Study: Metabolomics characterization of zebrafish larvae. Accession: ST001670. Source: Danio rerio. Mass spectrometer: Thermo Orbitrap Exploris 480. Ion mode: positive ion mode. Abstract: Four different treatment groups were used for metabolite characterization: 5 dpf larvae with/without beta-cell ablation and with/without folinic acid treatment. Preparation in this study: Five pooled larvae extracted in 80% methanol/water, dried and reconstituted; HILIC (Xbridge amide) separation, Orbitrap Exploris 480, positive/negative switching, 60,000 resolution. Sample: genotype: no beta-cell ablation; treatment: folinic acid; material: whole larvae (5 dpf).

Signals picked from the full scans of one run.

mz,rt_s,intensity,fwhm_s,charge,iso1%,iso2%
354.152,281,7.3e4,26,-,-,-
192.052,281,7.3e4,28,-,-,-
812.520,282,4.0e5,67,1,55,-
274.274,282,1.2e5,16,-,-,-
715.567,282,7.5e4,24,-,-,-
474.291,283,8.4e4,31,-,-,-
341.157,284,2.5e5,37,1,15,-
74.025,284,7.5e4,8,-,-,-
97.620,284,1.1e5,5,-,-,-
86.840,284,7.8e4,5,-,-,-
89.396,285,3.2e5,27,-,-,-
89.507,285,1.5e5,26,-,-,-
663.454,285,9.1e4,16,-,-,-
322.097,285,7.6e4,27,-,-,-
97.844,285,7.3e4,18,-,-,-
352.115,285,7.3e4,34,-,-,-
94.953,285,7.1e4,14,-,-,-
766.537,286,7.1e5,31,1,52,-
839.541,286,6.6e5,30,1,31,-
762.506,286,3.8e5,37,1,44,-
816.553,286,3.5e5,29,1,48,-
714.564,286,2.7e5,24,-,-,-
86.729,286,2.1e5,14,-,-,-
211.095,286,1.6e5,22,-,-,-
92.398,286,1.5e5,9,-,-,-
265.075,286,9.8e4,25,-,-,-
274.176,286,9.5e4,13,-,-,-
735.580,286,8.7e4,14,-,-,-
202.107,287,1.1e5,24,-,-,-
567.431,288,3.3e5,48,-,-,-
690.563,288,1.8e5,26,1,40,-
755.541,289,4.5e5,37,-,-,-
86.729,289,2.1e5,3,-,-,-
89.507,289,1.1e5,5,-,-,-
156.049,290,7.6e4,16,-,-,-
89.620,291,1.8e5,10,-,-,-
156.102,291,9.0e4,22,-,-,-
776.559,292,6.7e5,37,1,57,-
351.112,292,4.6e5,39,-,-,-
689.560,292,4.4e5,25,-,-,-
88.076,292,2.6e5,154,-,-,-
143.081,292,2.4e5,20,-,-,-
734.577,292,2.0e5,28,-,-,-
265.155,292,1.8e5,18,-,-,-
174.112,292,9.9e4,19,-,-,-
678.507,293,1.4e5,29,-,-,-
873.584,293,1.3e5,28,-,-,-
196.047,294,7.5e4,21,-,-,-
286.201,294,7.3e4,48,-,-,-
283.124,295,6.2e5,30,-,-,-
304.102,295,3.1e5,27,1,16,-
101.071,295,2.0e5,3,-,-,-
518.317,295,1.1e5,24,-,-,-
83.060,295,8.5e4,12,-,-,-
310.274,295,4.8e5,14,1,22,-
292.264,295,1.4e5,12,1,24,-
326.075,296,3.4e5,35,-,-,-
161.092,296,1.4e5,23,-,-,-
888.623,296,8.0e4,27,-,-,-
540.832,296,7.1e4,27,-,-,-
82.053,297,6.0e5,52,-,-,-
240.109,297,1.2e5,25,-,-,-
340.173,297,3.3e5,24,1,16,-
89.620,297,2.3e5,7,-,-,-
295.165,297,1.3e5,25,-,-,-
86.840,297,1.2e5,3,-,-,-
89.731,297,1.1e5,14,-,-,-
618.458,297,7.0e4,26,-,-,-
85.076,299,6.6e5,3,-,-,-
178.107,301,1.4e5,20,-,-,-
78.176,301,1.0e5,8,-,-,-
282.191,301,7.6e4,6,-,-,-
239.248,301,7.4e4,18,-,-,-
92.286,302,5.0e5,33,-,-,-
92.398,302,2.5e5,26,-,-,-
334.125,302,1.5e5,31,-,-,-
89.507,302,7.9e4,12,-,-,-
704.523,303,3.2e5,32,-,-,-
166.072,303,2.6e5,20,-,-,-
872.580,303,2.3e5,29,-,-,-
259.220,303,2.0e5,18,-,-,-
718.583,303,1.8e5,36,-,-,-
235.119,303,7.8e4,19,-,-,-
326.146,303,7.7e4,25,-,-,-
281.107,303,8.6e4,28,-,-,-
830.530,306,2.5e5,21,-,-,-
145.060,306,2.2e5,18,-,-,-
705.528,306,1.3e5,33,-,-,-
74.060,306,8.0e4,12,-,-,-
830.673,306,7.6e4,17,-,-,-
562.343,307,1.4e5,28,1,25,-
136.062,308,6.7e5,20,-,-,-
300.290,310,3.3e5,16,-,-,-
282.103,310,2.0e5,13,-,-,-
742.539,310,1.3e5,40,1,43,-
145.067,310,9.1e4,16,-,-,-
562.845,310,8.8e4,30,-,-,-
182.104,310,1.4e5,18,-,-,-
540.331,310,1.1e5,28,-,-,-
746.513,310,7.0e4,26,-,-,-
272.101,311,1.3e5,15,-,-,-
479.345,311,7.3e4,18,-,-,-
282.279,312,2.1e5,14,-,-,-
719.579,312,8.5e4,35,-,-,-
864.553,312,8.1e4,19,-,-,-
168.088,312,8.0e4,20,-,-,-
301.293,312,7.0e4,16,-,-,-
725.558,313,8.9e4,23,1,47,-
291.107,313,7.4e4,18,-,-,-
319.246,313,7.4e4,20,-,-,-
584.356,314,1.8e5,22,2,66,-
752.559,314,7.5e4,33,-,-,-
281.086,314,7.0e4,16,-,-,-
282.089,315,6.7e5,15,-,-,-
145.053,315,6.0e5,20,1,18,-
764.559,315,5.8e5,41,1,48,-
168.033,315,3.6e5,16,-,-,-
138.043,315,3.6e5,20,-,-,-
92.398,315,1.9e5,7,-,-,-
628.383,315,1.6e5,24,2,61,-
175.002,315,1.5e5,16,-,-,-
78.287,315,1.3e5,10,-,-,-
750.504,315,7.7e4,20,-,-,-
88.062,315,7.6e4,7,-,-,-
606.370,316,1.7e5,18,2,72,-
291.094,316,9.9e4,14,-,-,-
144.044,316,1.7e5,18,-,-,-
319.084,318,1.3e5,23,-,-,-
137.039,318,1.7e5,20,-,-,-
304.300,320,8.4e4,16,-,-,-
144.050,320,7.3e4,17,-,-,-
297.103,321,6.0e5,25,-,-,-
195.070,321,1.8e5,18,-,-,-
182.048,321,1.5e5,15,-,-,-
78.287,321,1.4e5,9,-,-,-
146.043,321,1.2e5,14,-,-,-
327.141,321,9.6e4,13,-,-,-
591.191,322,8.7e4,14,-,-,-
137.049,323,4.3e5,3,-,-,-
501.860,323,7.6e4,7,-,-,-
650.396,323,1.6e5,19,-,-,-
202.144,323,9.0e4,29,-,-,-
523.371,323,7.1e4,20,2,73,-
101.071,324,1.9e5,4,-,-,-
334.055,324,1.5e5,20,-,-,-
193.060,324,7.5e4,24,-,-,-
263.142,325,2.4e5,18,-,-,-
372.117,325,1.0e5,10,-,-,-
374.132,325,1.1e5,12,-,-,-
650.898,325,1.0e5,18,-,-,-
731.542,326,4.5e5,45,-,-,-
78.176,326,3.6e5,28,-,-,-
236.094,326,2.8e5,26,-,-,-
236.065,326,2.4e5,18,-,-,-
184.073,326,1.8e5,9,-,-,-
806.669,326,1.4e5,20,-,-,-
316.223,326,1.4e5,23,-,-,-
238.064,326,1.1e5,6,-,-,-
694.422,326,1.0e5,17,-,-,-
86.952,326,8.9e4,5,-,-,-
78.287,327,1.5e5,4,-,-,-
814.537,327,1.3e5,46,-,-,-
236.098,327,1.1e5,13,-,-,-
238.132,327,7.3e4,3,-,-,-
237.075,328,5.2e5,25,-,-,-
221.086,328,3.1e5,23,-,-,-
238.123,328,1.5e5,22,-,-,-
672.409,328,1.3e5,19,-,-,-
196.083,328,1.1e5,6,-,-,-
86.952,328,1.0e5,6,-,-,-
769.557,328,9.9e4,28,-,-,-
241.084,328,8.6e4,9,-,-,-
218.067,329,1.2e5,24,-,-,-
86.839,329,1.1e5,29,-,-,-
241.101,329,9.2e4,14,-,-,-
859.603,329,8.1e4,35,-,-,-
300.095,329,8.1e4,8,-,-,-
735.602,329,7.9e4,26,-,-,-
533.185,329,3.6e5,19,1,27,-
780.480,329,1.9e5,28,-,-,-
84.062,329,7.0e4,15,-,-,-
802.535,330,2.5e5,54,-,-,-
781.463,330,1.3e5,10,-,-,-
78.287,330,1.3e5,7,-,-,-
198.155,330,1.2e5,20,-,-,-
816.592,330,9.9e4,31,-,-,-
92.510,330,9.9e4,20,-,-,-
155.154,330,8.3e4,5,-,-,-
166.068,330,7.4e4,29,-,-,-
883.598,331,1.5e5,58,-,-,-
727.575,331,1.1e5,29,-,-,-
148.039,331,7.3e4,36,-,-,-
260.161,332,1.0e5,11,-,-,-
178.072,332,7.8e4,18,-,-,-
268.104,333,3.2e5,32,-,-,-
238.000,333,8.7e4,17,-,-,-
269.135,333,7.3e4,9,-,-,-
781.522,334,3.0e5,12,-,-,-
716.523,334,1.7e5,31,-,-,-
193.086,334,8.1e4,20,-,-,-
694.923,334,7.3e4,28,-,-,-
858.597,335,1.8e5,60,-,-,-
839.609,335,1.5e5,24,-,-,-
258.060,335,1.4e5,15,-,-,-
195.141,335,7.6e4,29,-,-,-
477.185,335,7.6e4,15,-,-,-
86.840,335,6.2e5,40,-,-,-
240.080,335,5.9e5,36,-,-,-
283.123,335,4.4e5,26,-,-,-
296.146,335,3.7e5,19,-,-,-
497.162,335,2.9e5,22,1,30,-
86.727,335,2.7e5,34,-,-,-
188.092,335,2.5e5,18,-,-,-
80.037,335,2.2e5,5,-,-,-
236.090,335,1.6e5,12,-,-,-
555.167,335,1.5e5,18,-,-,-
257.113,335,1.4e5,22,-,-,-
776.521,335,9.2e4,32,1,53,-
815.541,335,9.1e4,32,-,-,-
716.434,335,8.2e4,17,-,-,-
221.080,335,7.4e4,28,-,-,-
693.527,335,7.1e4,5,-,-,-
288.142,336,1.4e5,23,-,-,-
283.151,336,9.7e4,25,-,-,-
530.380,336,8.9e4,8,-,-,-
276.050,337,4.7e5,23,-,-,-
459.148,337,1.5e5,14,-,-,-
780.648,337,2.4e5,34,-,-,-
78.287,337,1.0e5,10,-,-,-
803.539,338,1.3e5,38,-,-,-
92.510,338,1.1e5,7,-,-,-
241.084,338,7.4e4,9,-,-,-
716.562,338,7.1e4,32,-,-,-
89.731,339,4.6e5,20,-,-,-
476.183,339,3.5e5,20,-,-,-
194.104,339,9.1e4,23,-,-,-
401.143,339,3.4e5,18,1,16,-
278.106,339,2.9e5,20,-,-,-
195.075,339,9.5e4,21,-,-,-
351.152,339,8.0e4,19,-,-,-
238.114,340,3.6e5,25,-,-,-
174.059,340,2.3e5,26,-,-,-
238.068,340,1.9e5,24,-,-,-
237.123,340,1.1e5,8,-,-,-
772.527,340,8.8e4,14,-,-,-
672.409,340,8.5e4,21,-,-,-
82.053,341,6.0e5,26,-,-,-
273.121,341,2.3e5,15,-,-,-
781.651,341,1.1e5,30,-,-,-
92.510,341,1.1e5,3,-,-,-
84.062,341,9.7e4,9,-,-,-
261.072,341,7.3e4,26,-,-,-
92.622,341,7.0e4,15,-,-,-
302.207,341,3.4e5,15,-,-,-
780.629,341,2.0e5,35,-,-,-
193.091,341,1.9e5,23,-,-,-
796.581,341,1.7e5,47,-,-,-
239.113,341,9.6e4,14,-,-,-
720.523,341,7.4e4,11,-,-,-
768.551,342,1.9e5,100,-,-,-
238.136,342,8.5e4,7,-,-,-
717.526,342,7.6e4,15,-,-,-
182.067,343,7.9e4,4,-,-,-
838.607,343,2.6e5,39,-,-,-
86.953,343,9.6e4,11,-,-,-
676.500,343,9.0e4,48,-,-,-
780.433,343,7.9e4,9,-,-,-
165.054,345,2.5e5,24,-,-,-
740.517,345,1.6e5,37,-,-,-
164.048,345,9.9e4,9,-,-,-
797.587,345,8.4e4,20,-,-,-
258.109,346,8.3e4,5,-,-,-
82.048,346,1.2e5,31,-,-,-
501.359,347,1.1e5,77,-,-,-
692.523,348,1.4e5,36,-,-,-
86.953,348,1.0e5,5,-,-,-
781.651,348,8.5e4,9,-,-,-
164.066,348,1.1e5,10,-,-,-
295.165,349,2.3e5,18,1,17,-
89.618,350,2.4e5,32,-,-,-
327.106,350,1.0e5,23,-,-,-
778.573,350,3.1e5,52,1,46,-
86.953,350,1.1e5,7,-,-,-
174.065,350,9.8e4,21,-,-,-
121.076,350,9.6e4,12,-,-,-
84.948,350,9.0e4,5,-,-,-
896.631,350,8.5e4,62,1,85,-
761.584,350,7.9e4,33,-,-,-
734.510,350,7.2e4,8,-,-,-
718.538,351,3.9e5,29,-,-,-
89.843,351,1.5e5,18,-,-,-
92.510,351,1.4e5,14,-,-,-
874.595,351,1.3e5,24,1,59,-
823.603,352,2.8e5,33,-,-,-
770.569,352,1.6e5,25,-,-,-
164.048,352,8.0e4,4,-,-,-
210.049,352,7.5e4,12,-,-,-
792.589,354,4.1e5,35,-,-,-
807.673,354,1.3e5,20,-,-,-
78.176,354,1.1e5,3,-,-,-
744.599,354,8.0e4,13,-,-,-
822.599,354,5.7e5,54,-,-,-
748.527,354,4.8e5,38,-,-,-
186.039,354,3.2e5,33,-,-,-
810.585,354,3.1e5,33,-,-,-
785.585,354,2.2e5,32,-,-,-
835.597,354,2.2e5,44,-,-,-
719.542,354,1.8e5,20,-,-,-
772.584,354,1.1e5,12,-,-,-
787.669,354,7.9e4,31,-,-,-
174.065,354,7.1e4,9,-,-,-
806.648,355,2.2e5,31,-,-,-
479.345,355,9.5e4,18,-,-,-
127.087,356,1.5e5,10,-,-,-
743.598,357,3.7e5,14,-,-,-
766.574,357,3.4e5,37,-,-,-
82.400,357,1.0e5,11,-,-,-
771.573,357,7.7e4,29,-,-,-
618.458,357,7.1e4,21,-,-,-
733.557,358,5.2e5,35,1,28,-
744.554,358,4.8e5,31,1,56,-
238.057,358,4.1e5,11,1,10,-
171.113,358,3.5e5,14,-,-,-
795.572,358,3.4e5,38,-,-,-
866.624,358,1.9e5,24,-,-,-
89.843,358,1.8e5,18,-,-,-
92.510,358,1.3e5,7,-,-,-
723.515,358,1.3e5,27,-,-,-
224.041,358,1.3e5,11,-,-,-
165.087,358,1.1e5,18,-,-,-
86.953,358,9.8e4,12,-,-,-
708.545,358,9.2e4,32,-,-,-
201.645,358,8.4e4,46,-,-,-
824.611,358,7.2e4,18,-,-,-
153.102,358,7.0e4,11,-,-,-
793.596,358,2.0e5,28,-,-,-
523.372,358,9.8e4,8,-,-,-
82.053,359,4.8e5,4,-,-,-
717.592,359,4.2e5,15,1,44,-
749.531,359,2.2e5,36,1,77,-
700.573,360,2.0e5,28,-,-,-
790.537,362,3.9e5,47,1,46,-
767.578,362,1.9e5,33,-,-,-
79.029,362,1.2e5,73,-,-,-
721.587,362,9.9e4,11,-,-,-
749.618,362,7.0e4,10,-,-,-
722.512,363,3.0e5,29,-,-,-
760.578,363,2.8e5,36,-,-,-
74.096,363,2.6e5,59,-,-,-
746.567,363,1.3e5,41,-,-,-
806.443,363,1.1e5,28,-,-,-
84.948,363,1.1e5,12,-,-,-
701.576,363,9.1e4,31,-,-,-
720.554,363,8.5e4,34,-,-,-
719.601,363,7.3e4,12,-,-,-
865.626,363,3.3e5,21,-,-,-
662.484,363,7.8e4,62,-,-,-
844.526,365,1.0e5,18,-,-,-
864.623,365,5.8e5,22,-,-,-
82.053,365,5.7e5,13,-,-,-
707.543,365,3.8e5,30,-,-,-
202.071,365,2.7e5,18,-,-,-
245.095,365,1.3e5,14,-,-,-
828.552,366,6.2e5,23,1,52,-
766.530,366,4.4e5,34,1,23,-
284.122,366,2.5e5,18,-,-,-
346.332,366,1.6e5,41,-,-,-
731.607,366,1.2e5,17,1,37,-
277.129,366,1.0e5,10,-,-,-
278.088,367,6.3e5,3,-,-,-
318.081,367,5.4e5,3,-,-,-
496.340,367,2.2e5,3,-,-,-
258.060,367,1.0e5,4,-,-,-
453.344,367,9.8e4,2,-,-,-
854.567,367,7.9e4,33,1,74,-
280.104,367,7.8e4,3,-,-,-
524.372,367,7.2e4,5,-,-,-
276.126,369,4.8e5,10,-,-,-
260.186,369,2.9e5,29,-,-,-
274.201,369,1.3e5,14,1,20,-
178.053,369,4.3e5,12,-,-,-
141.999,369,2.5e5,7,-,-,-
361.140,369,9.4e4,4,-,-,-
155.054,369,7.3e4,5,-,-,-
346.132,369,7.1e4,24,-,-,-
104.107,369,7.1e4,31,-,-,-
246.096,369,7.0e4,11,-,-,-
160.043,370,1.7e5,12,-,-,-
166.086,371,2.1e5,10,-,-,-
169.067,371,1.3e5,6,-,-,-
541.265,371,1.1e5,7,-,-,-
526.153,371,1.1e5,5,-,-,-
215.062,371,9.6e4,6,-,-,-
170.075,371,8.2e4,7,-,-,-
446.260,371,5.0e5,3,1,17,-
490.286,371,2.7e5,4,1,30,-
194.124,371,1.5e5,4,-,-,-
646.416,371,1.5e5,5,1,41,-
534.313,371,1.4e5,3,-,-,-
90.055,371,1.3e5,4,-,-,-
